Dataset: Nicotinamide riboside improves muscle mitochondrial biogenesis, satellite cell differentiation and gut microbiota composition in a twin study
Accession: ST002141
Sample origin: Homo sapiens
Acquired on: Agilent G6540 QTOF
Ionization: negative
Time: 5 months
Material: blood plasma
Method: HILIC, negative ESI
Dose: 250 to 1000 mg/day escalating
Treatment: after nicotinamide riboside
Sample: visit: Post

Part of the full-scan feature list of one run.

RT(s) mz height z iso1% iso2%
151 496.997 1.1e3 - - -
151 304.996 1.0e3 - - -
151 576.998 9.9e2 - - -
151 727.002 9.9e2 - - -
151 508.994 9.8e2 - - -
151 590.995 9.6e2 - - -
151 611.001 9.3e2 - - -
151 530.997 9.3e2 - - -
151 711.003 9.0e2 - - -
151 562.995 9.0e2 - - -
151 292.990 8.9e2 - - -
151 733.004 8.7e2 - - -
151 464.998 8.6e2 - - -
151 316.989 8.4e2 - - -
151 682.998 8.4e2 - - -
151 783.008 7.9e2 - - -
151 366.994 7.9e2 - - -
152 570.994 1.0e3 - - -
152 672.992 9.9e2 - - -
152 506.994 9.7e2 - - -
152 636.998 9.7e2 - - -
152 689.001 9.1e2 - - -
152 494.991 8.5e2 - - -
152 743.006 8.4e2 - - -
152 819.002 8.3e2 - - -
152 706.999 8.3e2 - - -
152 592.997 1.1e3 - - -
152 537.000 1.0e3 - - -
152 666.996 1.0e3 - - -
152 663.003 9.9e2 - - -
152 370.994 9.8e2 - - -
152 608.998 9.7e2 - - -
152 339.000 9.4e2 - - -
152 684.999 9.0e2 - - -
152 723.001 9.0e2 - - -
152 701.002 8.5e2 - - -
152 595.001 8.5e2 - - -
152 757.001 8.5e2 - - -
152 330.992 8.1e2 - - -
152 713.000 7.9e2 - - -
153 532.996 1.2e3 - - -
153 455.000 9.6e2 - - -
153 652.996 9.5e2 - - -
153 667.002 9.1e2 - - -
153 134.865 9.0e2 - - -
153 649.003 8.7e2 - - -
153 336.989 8.1e2 - - -
153 801.004 8.1e2 - - -
153 368.992 1.2e3 - - -
153 484.996 1.1e3 - - -
153 547.000 1.1e3 - - -
153 584.998 1.0e3 - - -
153 588.996 9.4e2 - - -
153 487.002 8.3e2 - - -
153 119.036 8.3e2 - - -
153 665.000 8.1e2 - - -
153 867.001 8.0e2 - - -
153 897.015 7.9e2 - - -
154 488.991 1.0e3 - - -
154 594.999 9.9e2 - - -
154 420.995 9.8e2 - - -
154 228.992 8.5e2 - - -
154 504.993 8.4e2 - - -
154 274.993 8.2e2 - - -
154 740.999 8.2e2 - - -
154 342.990 8.0e2 - - -
154 632.993 7.8e2 - - -
155 490.996 1.2e3 - - -
155 438.994 1.1e3 - - -
155 428.996 1.1e3 - - -
155 414.999 9.9e2 - - -
155 364.993 8.8e2 - - -
155 629.000 8.4e2 - - -
155 546.997 1.1e3 - - -
155 703.000 9.2e2 - - -
155 843.003 8.3e2 - - -
155 735.001 7.8e2 - - -
156 505.002 9.2e2 - - -
156 286.976 8.6e2 - - -
156 763.001 8.5e2 - - -
156 765.007 7.9e2 - - -
156 562.995 9.6e2 - - -
157 454.992 9.0e2 - - -
157 803.006 8.7e2 - - -
157 553.001 8.6e2 - - -
157 394.986 8.2e2 - - -
157 777.008 7.9e2 - - -
158 598.999 9.5e2 - - -
158 518.995 9.4e2 - - -
158 580.994 8.5e2 - - -
158 552.991 8.1e2 - - -
159 495.297 1.0e3 - - -
159 342.030 9.8e2 - - -
159 262.993 8.9e2 - - -
159 250.993 8.6e2 - - -
159 512.997 8.5e2 - - -
160 392.993 1.1e3 - - -
160 378.998 9.7e2 - - -
160 398.996 9.0e2 - - -
161 450.996 1.0e3 - - -
161 563.001 9.1e2 - - -
161 430.992 8.0e2 - - -
161 480.996 9.2e2 - - -
161 785.005 9.2e2 - - -
161 656.998 8.0e2 - - -
163 341.001 1.1e3 - - -
163 668.999 9.9e2 - - -
163 524.997 9.5e2 - - -
163 655.001 8.8e2 - - -
163 256.988 8.6e2 - - -
163 633.000 8.3e2 - - -
163 719.005 1.0e3 - - -
163 567.000 9.4e2 - - -
163 496.997 9.4e2 - - -
163 759.008 8.7e2 - - -
163 236.983 8.4e2 - - -
163 578.994 8.3e2 - - -
163 713.010 8.1e2 - - -
164 324.993 1.1e3 - - -
164 259.001 1.1e3 - - -
164 464.996 1.0e3 - - -
164 647.002 9.3e2 - - -
164 336.994 8.7e2 - - -
164 733.005 8.1e2 - - -
164 492.994 1.0e3 - - -
164 549.000 8.8e2 - - -
164 528.996 8.8e2 - - -
164 729.000 8.6e2 - - -
164 372.991 8.5e2 - - -
164 422.994 8.1e2 - - -
164 664.992 7.9e2 - - -
165 486.995 1.0e3 - - -
165 388.996 1.0e3 - - -
165 575.005 9.3e2 - - -
165 469.000 8.9e2 - - -
165 474.995 8.8e2 - - -
165 638.998 8.4e2 - - -
165 298.996 8.2e2 - - -
165 463.002 7.9e2 - - -
166 448.993 8.8e2 - - -
166 380.997 8.3e2 - - -
166 498.995 8.3e2 - - -
166 592.996 8.1e2 - - -
166 813.003 8.1e2 - - -
166 779.006 8.0e2 - - -
166 529.003 7.9e2 - - -
167 532.993 1.1e3 - - -
167 697.006 1.0e3 - - -
167 423.001 9.5e2 - - -
167 258.997 8.5e2 - - -
167 597.004 7.9e2 - - -
167 739.004 7.9e2 - - -
167 526.996 7.9e2 - - -
167 594.992 1.0e3 - - -
167 368.987 9.1e2 - - -
167 849.012 8.4e2 - - -
167 855.004 8.1e2 - - -
168 564.998 1.1e3 - - -
168 690.999 1.0e3 - - -
168 537.000 9.9e2 - - -
168 332.996 9.7e2 - - -
168 636.999 8.7e2 - - -
168 386.993 8.4e2 - - -
169 500.993 1.1e3 - - -
169 439.000 9.6e2 - - -
169 598.991 8.9e2 - - -
169 601.006 8.8e2 - - -
169 574.995 8.8e2 - - -
169 404.997 8.5e2 - - -
169 837.004 8.1e2 - - -
169 538.997 1.1e3 - - -
169 673.004 9.7e2 - - -
169 534.995 9.0e2 - - -
169 707.009 8.5e2 - - -
169 332.993 8.2e2 - - -
170 523.000 1.1e3 - - -
170 438.993 1.1e3 - - -
170 382.998 1.0e3 - - -
170 424.988 9.4e2 - - -
170 657.001 9.2e2 - - -
170 400.996 8.9e2 - - -
170 524.994 8.9e2 - - -
170 316.991 8.8e2 - - -
170 825.006 7.8e2 - - -
170 436.996 1.1e3 - - -
170 444.993 1.0e3 - - -
170 514.998 9.6e2 - - -
170 226.994 9.2e2 - - -
170 695.000 8.6e2 - - -
170 763.009 8.4e2 - - -
170 476.995 8.3e2 - - -
170 410.992 8.0e2 - - -
171 344.989 1.1e3 - - -
171 476.986 9.1e2 - - -
171 715.004 8.9e2 - - -
171 510.994 8.3e2 - - -
172 597.000 9.8e2 - - -
172 404.991 9.4e2 - - -
172 768.995 8.5e2 - - -
172 634.997 8.4e2 - - -
172 610.998 8.3e2 - - -
172 805.008 7.9e2 - - -
172 452.998 1.1e3 - - -
172 390.996 1.1e3 - - -
172 488.995 1.0e3 - - -
172 566.996 9.1e2 - - -
172 362.987 8.0e2 - - -
172 561.004 8.0e2 - - -
173 482.994 1.1e3 - - -
173 557.001 9.7e2 - - -
173 354.994 9.3e2 - - -
173 449.000 8.6e2 - - -
173 661.002 8.0e2 - - -
174 308.998 1.2e3 - - -
174 415.001 9.6e2 - - -
174 600.999 9.5e2 - - -
174 386.996 9.1e2 - - -
174 392.995 8.8e2 - - -
174 320.997 7.9e2 - - -
174 466.995 1.1e3 - - -
174 420.999 1.0e3 - - -
174 516.998 9.4e2 - - -
174 692.998 8.6e2 - - -
174 562.999 8.5e2 - - -
174 474.993 8.3e2 - - -
174 831.003 8.0e2 - - -
174 536.994 8.0e2 - - -
175 420.993 1.1e3 - - -
175 280.987 1.0e3 - - -
175 532.993 9.9e2 - - -
175 312.989 9.9e2 - - -
175 645.002 9.8e2 - - -
175 678.996 9.0e2 - - -
175 654.997 8.7e2 - - -
175 652.997 8.3e2 - - -
175 589.001 8.0e2 - - -
175 350.992 1.2e3 - - -
175 648.999 9.4e2 - - -
175 542.998 9.1e2 - - -
175 192.990 8.6e2 - - -
175 585.000 8.5e2 - - -
175 628.998 8.3e2 - - -
175 709.002 8.0e2 - - -
175 366.993 7.9e2 - - -
176 372.997 1.0e3 - - -
176 576.993 1.0e3 - - -
176 518.997 9.4e2 - - -
176 683.002 8.4e2 - - -
176 781.002 7.8e2 - - -
177 430.998 1.1e3 - - -
177 483.001 8.8e2 - - -
177 705.000 8.6e2 - - -
177 897.014 8.5e2 - - -
177 560.995 7.9e2 - - -
177 498.996 1.0e3 - - -
177 418.997 1.0e3 - - -
177 674.988 9.3e2 - - -
177 454.997 9.1e2 - - -
177 487.002 9.0e2 - - -
177 406.990 8.5e2 - - -
177 402.995 8.4e2 - - -
177 496.994 7.9e2 - - -
177 530.990 7.9e2 - - -
178 464.999 1.1e3 - - -
178 584.998 1.0e3 - - -
178 332.999 9.9e2 - - -
178 593.003 9.7e2 - - -
178 424.997 9.5e2 - - -
178 502.996 9.3e2 - - -
178 336.989 9.0e2 - - -
178 764.999 8.8e2 - - -
178 274.991 8.6e2 - - -
178 372.992 8.3e2 - - -
178 514.995 9.6e2 - - -
178 370.999 9.2e2 - - -
178 416.997 9.1e2 - - -
178 362.990 8.8e2 - - -
178 665.000 8.4e2 - - -
178 751.010 8.2e2 - - -
178 569.002 8.0e2 - - -
178 544.999 8.0e2 - - -
178 737.001 7.8e2 - - -
178 777.005 7.8e2 - - -
179 619.005 1.2e3 - - -
179 314.990 1.2e3 - - -
179 318.982 1.1e3 - - -
179 572.997 1.0e3 - - -
179 677.008 8.2e2 - - -
179 607.000 8.0e2 - - -
180 280.984 1.1e3 - - -
180 680.998 1.1e3 - - -
180 412.991 1.1e3 - - -
180 691.001 7.8e2 - - -
180 505.003 7.8e2 - - -
180 642.998 8.5e2 - - -
180 552.996 8.4e2 - - -
180 626.997 7.9e2 - - -
181 426.992 1.2e3 - - -
181 300.993 1.1e3 - - -
181 368.990 9.3e2 - - -
181 453.001 9.1e2 - - -
181 306.996 8.9e2 - - -
181 634.996 8.7e2 - - -
181 684.997 8.4e2 - - -
181 620.990 7.9e2 - - -
181 527.000 1.1e3 - - -
181 632.997 1.1e3 - - -
181 512.998 9.9e2 - - -
181 668.996 9.6e2 - - -
181 444.996 9.2e2 - - -
181 392.992 9.2e2 - - -
181 725.002 8.3e2 - - -
181 522.995 8.2e2 - - -
181 839.007 8.2e2 - - -
181 448.992 7.8e2 - - -
182 550.997 1.2e3 - - -
182 462.996 1.1e3 - - -
182 341.002 1.0e3 - - -
182 228.992 8.6e2 - - -
182 538.995 8.5e2 - - -
182 589.005 8.4e2 - - -
182 259.002 7.9e2 - - -
182 480.994 7.9e2 - - -
183 450.997 9.7e2 - - -
183 671.000 9.7e2 - - -
183 488.998 9.3e2 - - -
183 338.995 8.9e2 - - -
183 396.997 8.7e2 - - -
183 757.005 8.4e2 - - -
183 591.004 8.4e2 - - -
183 366.999 8.2e2 - - -
183 599.002 8.1e2 - - -
183 318.989 1.1e3 - - -
183 292.987 8.7e2 - - -
183 537.003 8.6e2 - - -
183 346.994 8.6e2 - - -
183 615.000 8.5e2 - - -
183 321.002 8.5e2 - - -
184 554.997 1.2e3 - - -
184 520.994 9.2e2 - - -
184 499.001 8.2e2 - - -
185 562.995 1.1e3 - - -
185 436.996 9.9e2 - - -
185 439.000 9.2e2 - - -
185 386.995 8.3e2 - - -
185 701.001 9.4e2 - - -
185 457.000 9.4e2 - - -
185 384.998 8.9e2 - - -
185 338.988 8.9e2 - - -
185 829.008 8.1e2 - - -
185 718.996 7.9e2 - - -
186 540.994 1.2e3 - - -
186 248.962 1.1e3 - - -
186 468.992 1.0e3 - - -
186 422.995 9.5e2 - - -
186 466.996 9.1e2 - - -
186 731.006 7.9e2 - - -
186 504.995 9.8e2 - - -
186 478.997 8.8e2 - - -
186 226.992 8.6e2 - - -
186 622.997 8.5e2 - - -
186 380.991 8.1e2 - - -
187 529.002 1.1e3 - - -
187 442.996 1.1e3 - - -
187 510.995 9.4e2 - - -
187 638.996 8.8e2 - - -
187 630.999 8.6e2 - - -
187 714.996 8.3e2 - - -
187 332.997 8.1e2 - - -
188 250.995 9.3e2 - - -
188 696.995 9.0e2 - - -
188 711.004 9.0e2 - - -
188 426.989 8.5e2 - - -
188 262.991 8.2e2 - - -
188 320.997 8.7e2 - - -
188 432.993 7.9e2 - - -
189 354.989 9.2e2 - - -
189 256.986 8.9e2 - - -
189 699.007 8.5e2 - - -
189 298.993 9.0e2 - - -
190 314.991 1.1e3 - - -
191 1306.419 1.0e3 1 51 -
191 1220.457 8.7e2 1 73 -
191 1136.496 1.2e3 1 54 -
192 550.767 1.2e3 - - -
192 1390.375 9.4e2 - - -
192 382.842 1.1e3 - - -
196 374.993 1.1e3 - - -
196 308.996 8.5e2 - - -
196 412.994 8.3e2 - - -
196 134.865 1.1e3 - - -
196 1000.088 1.0e3 - - -
196 562.994 1.0e3 - - -
196 132.868 9.4e2 - - -
196 189.040 9.0e2 - - -
196 629.001 8.1e2 - - -
197 480.562 9.3e2 - - -
197 294.986 9.0e2 - - -
197 358.998 8.4e2 - - -
197 406.630 8.9e2 - - -
